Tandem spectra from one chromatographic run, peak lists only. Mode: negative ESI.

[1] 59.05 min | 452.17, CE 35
210.11	4
212.10	5
256.11	5
298.08	15
364.36	11
371.26	5
408.32	100
433.77	6

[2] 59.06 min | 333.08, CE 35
208.97	4
255.16	5
287.06	100
289.16	10
305.25	5
314.58	11
315.32	60
317.16	5

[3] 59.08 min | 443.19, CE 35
153.00	4
178.91	9
201.21	13
219.19	100
262.95	53
347.31	4
353.07	4
425.29	4

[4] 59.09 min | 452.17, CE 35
212.10	6
256.19	5
298.18	9
364.36	14
408.25	100

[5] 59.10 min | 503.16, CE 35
153.16	13
161.08	39
178.97	57
220.93	25
249.14	9
262.96	46
271.32	6
281.29	11
290.62	9
313.20	9
323.12	100
341.28	23
347.41	9
383.28	10
407.07	10
413.36	19
415.10	9
425.08	27
431.47	8
438.44	6
441.19	15
443.18	17
450.02	12
455.43	7
457.10	34
458.71	22
459.36	68
467.70	7
472.99	7
473.66	9
482.41	12
484.20	11
485.30	37
486.25	42
488.08	10
493.96	18

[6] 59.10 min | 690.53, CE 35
346.38	15
360.45	10
443.93	23
484.71	15
491.28	20
499.26	5
504.32	72
508.19	9
510.17	10
514.23	30
526.38	7
527.52	8
528.43	44
531.08	7
567.34	5
569.98	7
587.05	6
599.58	21
600.24	34
603.26	32
630.81	13
633.40	12
643.92	74
645.69	100
646.89	10
654.60	53
660.57	13
672.53	76
673.13	12

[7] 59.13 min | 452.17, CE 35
212.14	7
256.14	7
298.16	14
364.24	14
371.26	4
407.60	7
408.28	100

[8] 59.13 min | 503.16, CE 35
142.95	19
160.99	17
178.97	83
221.11	38
315.06	19
319.21	11
323.16	94
324.97	18
340.64	41
341.42	37
348.28	14
349.45	14
357.11	15
364.17	11
375.29	14
399.46	25
407.44	25
411.37	45
413.14	41
414.32	17
424.35	16
429.47	16
430.39	10
443.19	50
455.67	12
457.08	67
458.30	25
459.39	100
460.37	25
465.20	27
467.16	30
475.49	12
482.46	21
484.73	43
485.65	60
486.30	11

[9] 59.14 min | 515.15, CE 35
173.01	4
191.06	100
195.14	3
215.08	13
272.30	3
323.26	37
327.04	4
341.18	12
351.10	41
351.99	4
364.98	5
366.10	29
367.30	56
409.36	4
419.21	6
427.37	4
437.06	3
441.44	4
446.95	7
468.79	4
471.49	10
479.26	4
484.40	7
497.22	5

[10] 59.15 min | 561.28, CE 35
455.48	6
456.44	30
474.47	8
489.60	11
490.56	6
499.41	16
500.33	65
517.32	26
518.41	100
543.93	4

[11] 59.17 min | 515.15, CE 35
190.98	100
215.09	11
323.17	35
327.00	7
341.11	9
347.35	4
351.17	24
365.60	5
366.52	30
367.30	25
419.16	4
469.44	6
471.29	9
478.96	6
496.50	3
497.14	16

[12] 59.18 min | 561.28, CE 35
455.43	18
456.46	17
473.37	3
474.42	7
489.48	10
490.56	15
499.39	68
500.39	67
517.39	68
518.40	100
543.27	6

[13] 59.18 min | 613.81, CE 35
178.86	8
195.21	17
255.03	9
278.84	9
283.29	8
293.10	13
322.33	26
373.58	6
407.37	12
419.45	9
421.57	6
425.51	6
430.41	12
448.06	7
451.28	19
452.72	27
486.44	21
499.37	16
506.18	9
508.21	13
517.12	47
521.90	19
522.78	6
525.35	11
538.78	32
553.12	8
554.09	11
567.20	19
567.87	20
569.26	79
570.24	80
577.61	6
591.45	9
594.37	8
595.27	100
596.11	60

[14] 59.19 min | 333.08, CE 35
177.18	3
227.26	8
231.37	3
235.31	5
237.01	10
245.33	5
255.38	4
257.13	6
261.07	7
269.09	4
271.30	11
274.88	3
287.06	100
289.16	16
303.14	5
305.08	8
313.06	4
314.29	11
315.24	57
318.19	4

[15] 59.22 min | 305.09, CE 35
96.97	5
100.87	8
112.95	11
124.91	29
127.01	9
130.99	4
141.00	6
143.06	48
145.04	3
154.83	4
161.08	22
167.06	7
175.00	7
178.91	19
184.98	6
189.26	4
192.09	3
197.22	11
202.87	5
208.97	6
213.06	4
215.08	15
227.31	7
230.40	5
233.10	9
243.10	7
245.01	20
253.12	3
258.93	13
260.95	14
268.20	17
269.11	8
275.02	16
285.14	6
286.23	100
287.30	99

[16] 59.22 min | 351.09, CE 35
173.03	5
179.00	5
289.12	3
305.12	100
307.10	4
323.07	7
333.29	12

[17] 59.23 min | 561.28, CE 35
455.39	24
456.50	26
473.55	5
474.42	12
489.54	9
490.51	13
499.35	48
500.33	90
517.41	65
518.49	100
544.27	7

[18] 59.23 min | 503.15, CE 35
160.99	21
178.96	42
221.07	24
262.97	10
269.37	9
291.03	7
301.45	8
315.26	6
323.20	100
341.27	71
346.27	8
349.04	7
355.13	7
362.14	30
366.04	10
367.02	7
373.09	8
375.24	12
399.31	12
405.26	15
411.52	9
412.94	35
415.51	6
429.13	16
443.08	11
455.30	10
457.11	51
458.27	9
459.36	47
472.54	10
481.50	15
483.02	11
484.59	14
485.42	29
486.46	20
488.19	6

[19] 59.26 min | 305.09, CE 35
88.86	6
96.95	12
100.84	11
112.95	30
118.93	10
124.94	23
127.04	20
128.90	14
141.06	5
142.98	67
151.13	5
161.08	24
167.29	5
174.92	6
178.85	29
197.05	9
203.08	5
208.93	5
212.99	8
215.03	18
227.03	11
229.05	10
231.20	5
233.22	5
242.45	9
244.91	14
259.05	15
260.32	8
261.02	11
268.23	20
269.23	14
274.97	20
277.14	13
286.22	97
287.18	100
288.21	6

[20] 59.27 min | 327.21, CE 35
143.06	7
165.15	5
171.05	38
183.16	5
193.09	6
197.18	5
199.06	21
201.20	4
209.21	12
211.18	63
221.20	18
227.14	6
229.22	100
239.20	23
247.15	7
251.33	8
255.19	3
265.18	4
269.24	5
273.11	7
281.25	7
283.30	7
291.27	74
309.34	67

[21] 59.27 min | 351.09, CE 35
172.92	5
305.11	100
315.33	3
323.22	5
333.25	12

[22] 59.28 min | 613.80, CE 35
254.81	10
357.99	15
382.10	27
392.08	18
395.39	25
398.26	11
433.49	43
451.21	10
452.29	19
453.55	19
467.53	12
468.21	40
473.40	23
475.28	16
477.32	19
480.45	19
484.20	10
488.38	29
492.39	10
493.42	44
507.01	16
517.35	32
523.10	26
525.39	40
537.12	36
545.13	11
567.88	22
569.04	36
570.23	100
575.12	18
577.20	57
583.91	21
586.20	22
593.18	62
595.33	67
596.14	68

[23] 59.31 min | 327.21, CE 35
155.08	6
165.09	5
171.09	29
177.33	4
183.18	10
185.07	6
193.31	4
197.13	3
199.05	14
201.18	6
209.18	20
211.19	54
221.15	15
229.19	100
239.14	17
247.13	12
257.06	4
265.20	6
269.27	8
283.18	5
291.28	51
307.20	4
309.27	56

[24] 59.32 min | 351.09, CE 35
172.96	4
221.22	3
287.21	3
305.10	100
307.10	7
323.27	9
332.09	3
333.21	11

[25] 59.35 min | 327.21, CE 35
142.90	3
155.20	3
165.09	4
171.18	35
183.24	9
185.13	4
193.18	7
197.14	3
199.20	12
203.06	5
209.22	17
211.21	50
213.18	3
221.09	25
229.15	100
239.20	23
247.26	6
265.30	5
273.36	7
281.32	4
283.15	6
291.28	73
309.25	50

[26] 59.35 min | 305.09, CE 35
96.92	3
100.97	12
112.99	11
124.97	13
127.10	13
137.24	4
141.09	5
143.03	37
148.84	5
161.04	16
166.95	4
175.01	8
178.93	9
181.08	5
185.03	7
197.11	12
209.11	4
215.04	29
216.99	6
219.00	3
229.00	4
231.04	5
233.22	4
242.19	5
244.85	11
256.99	3
259.13	15
261.07	23
268.11	16
269.22	7
271.20	4
275.06	14
277.04	11
285.10	5
286.28	100
287.15	89

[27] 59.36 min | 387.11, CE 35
161.05	3
244.99	3
262.96	7
322.85	3
325.07	3
340.47	6
341.20	100
343.13	14
351.26	4
368.77	19
369.47	25

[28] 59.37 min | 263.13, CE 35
100.91	7
153.05	73
161.14	5
173.08	6
179.02	6
201.15	54
203.08	3
204.09	8
219.18	100
233.16	70
243.15	3
244.35	16
245.21	24
247.32	4

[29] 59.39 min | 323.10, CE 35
100.93	23
112.94	31
118.95	3
124.99	7
130.94	6
142.89	26
155.16	3
158.99	4
160.90	100
167.06	4
173.09	4
179.00	14
197.12	4
203.06	12
215.05	5
221.09	15
233.10	83
235.05	6
263.15	5
275.08	4
277.19	7
279.06	4
293.24	4
305.16	46

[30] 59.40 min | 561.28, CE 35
455.38	26
465.32	5
473.45	13
489.50	14
499.34	82
517.44	100
543.03	6

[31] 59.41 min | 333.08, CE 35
125.06	5
171.12	3
229.12	5
237.01	9
243.16	4
255.19	7
271.25	6
287.13	100
289.09	10
296.29	4
297.38	18
299.08	4
305.24	11
314.34	19
315.27	45

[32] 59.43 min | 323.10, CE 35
100.92	19
112.92	25
119.07	3
125.01	6
131.02	4
142.97	29
155.05	4
160.94	100
167.11	5
178.94	17
203.07	15
221.10	11
233.03	66
235.17	8
245.12	3
263.05	5
274.92	6
277.06	12
279.21	7
293.10	3
305.16	38

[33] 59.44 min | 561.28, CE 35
381.43	4
455.47	24
473.30	8
489.45	22
499.35	100
500.88	4
514.87	5
517.34	100
531.10	4
543.32	10

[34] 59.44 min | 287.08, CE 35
101.05	3
112.97	3
124.98	46
142.96	14
161.02	11
167.02	6
179.05	18
185.12	5
197.10	10
207.15	3
209.32	4
211.07	5
227.18	7
229.08	4
240.82	14
243.02	40
245.12	5
258.99	6
267.32	4
268.57	8
269.18	100
271.19	6
272.26	32

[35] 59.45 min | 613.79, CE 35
179.05	9
209.17	26
225.03	11
271.21	16
299.21	8
311.13	9
315.32	11
326.31	9
353.44	12
356.91	22
403.05	17
420.04	8
451.36	22
452.53	90
453.30	23
478.65	15
487.20	35
493.49	8
517.18	20
521.08	8
522.40	31
524.21	26
528.13	14
552.85	23
565.45	28
567.10	54
568.11	35
569.21	11
570.21	72
586.55	12
589.94	52
590.59	65
593.40	18
594.91	26
596.23	47
599.68	100

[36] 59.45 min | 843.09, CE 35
328.29	6
452.13	11
540.10	20
542.36	3
607.58	9
613.15	4
626.84	17
638.28	5
655.85	4
665.00	29
680.52	13
705.11	18
709.16	7
723.47	10
727.58	11
768.91	11
778.20	71
782.03	19
796.36	92
797.89	8
799.45	100
806.53	43
820.50	10
825.68	99

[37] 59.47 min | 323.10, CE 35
100.88	21
113.03	29
118.95	4
125.03	4
130.91	3
143.01	24
161.00	100
179.05	12
203.03	9
214.98	6
221.09	16
232.99	61
235.15	5
263.09	6
275.18	5
277.19	5
279.02	3
293.14	4
305.20	37

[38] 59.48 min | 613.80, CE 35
222.72	25
254.00	12
290.88	19
333.57	14
348.97	15
370.32	12
388.19	23
389.27	12
423.12	34
434.26	9
445.42	9
448.06	10
451.12	18
452.29	27
465.09	37
468.30	8
476.13	15
478.37	10
492.31	24
494.09	100
495.13	21
508.30	21
520.36	8
526.49	15
549.12	20
554.47	21
566.24	29
567.30	29
568.99	26
569.86	6
572.38	8
577.02	11
583.40	44
594.50	22
595.37	46
596.14	16

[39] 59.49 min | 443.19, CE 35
153.02	33
161.19	10
178.92	12
219.18	23
263.25	100
288.56	4
311.20	3
339.36	4
341.67	5
347.13	12
351.26	6
354.99	6
363.56	11
371.60	14
382.83	7
383.56	5
385.35	3
397.15	24
398.28	13
399.12	40
405.29	5
407.28	19
413.16	7
415.17	5
423.00	7
424.23	24
425.30	38
426.39	5

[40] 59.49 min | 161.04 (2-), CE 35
58.93	11
70.91	12
72.97	7
74.89	9
80.99	6
82.95	20
85.28	6
86.93	7
88.90	21
96.95	12
98.93	7
100.95	46
112.97	100
114.97	7
117.09	6
131.01	53
133.02	13
142.93	40

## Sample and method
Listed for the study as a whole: food metagenome, blank sample
Acquired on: LTQ-FT (Thermo Fisher Scientific)
This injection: food: Honey; organism: food metagenome
Title: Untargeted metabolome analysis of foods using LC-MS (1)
